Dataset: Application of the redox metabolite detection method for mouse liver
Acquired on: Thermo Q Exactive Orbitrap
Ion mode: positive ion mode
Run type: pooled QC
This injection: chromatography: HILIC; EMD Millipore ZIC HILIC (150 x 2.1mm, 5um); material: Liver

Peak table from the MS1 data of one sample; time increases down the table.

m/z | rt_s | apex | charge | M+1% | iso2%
684.554 | 109 | 1.5e5 | - | - | -
861.617 | 109 | 1.4e5 | - | - | -
92.285 | 109 | 9.6e4 | - | - | -
85.057 | 109 | 9.4e4 | - | - | -
452.394 | 109 | 8.4e4 | - | - | -
818.566 | 111 | 2.5e5 | 1 | 51 | -
86.726 | 111 | 2.4e5 | - | - | -
92.733 | 111 | 2.4e5 | - | - | -
92.509 | 111 | 2.4e5 | - | - | -
89.953 | 111 | 2.0e5 | - | - | -
858.597 | 111 | 1.8e5 | - | - | -
818.604 | 111 | 1.7e5 | - | - | -
724.527 | 111 | 1.6e5 | - | - | -
371.101 | 111 | 1.5e5 | - | - | -
752.520 | 111 | 1.4e5 | - | - | -
685.201 | 111 | 1.3e5 | - | - | -
84.730 | 111 | 1.3e5 | - | - | -
526.430 | 111 | 1.3e5 | - | - | -
89.952 | 111 | 1.3e5 | - | - | -
92.843 | 111 | 1.2e5 | - | - | -
92.844 | 111 | 1.2e5 | - | - | -
92.620 | 111 | 1.2e5 | - | - | -
89.394 | 111 | 1.2e5 | - | - | -
92.619 | 111 | 1.2e5 | - | - | -
84.732 | 111 | 1.1e5 | - | - | -
748.525 | 111 | 1.1e5 | - | - | -
822.561 | 111 | 1.1e5 | - | - | -
85.394 | 111 | 1.0e5 | - | - | -
802.536 | 111 | 9.2e4 | - | - | -
82.280 | 111 | 8.6e4 | - | - | -
82.279 | 111 | 8.5e4 | - | - | -
87.621 | 111 | 6.6e4 | - | - | -
87.174 | 112 | 2.5e5 | - | - | -
807.649 | 112 | 2.4e5 | - | - | -
746.604 | 112 | 2.1e5 | 1 | 46 | -
90.178 | 112 | 1.7e5 | - | - | -
189.641 | 112 | 1.5e5 | - | - | -
92.731 | 112 | 1.5e5 | - | - | -
90.176 | 112 | 1.4e5 | - | - | -
201.641 | 112 | 1.2e5 | - | - | -
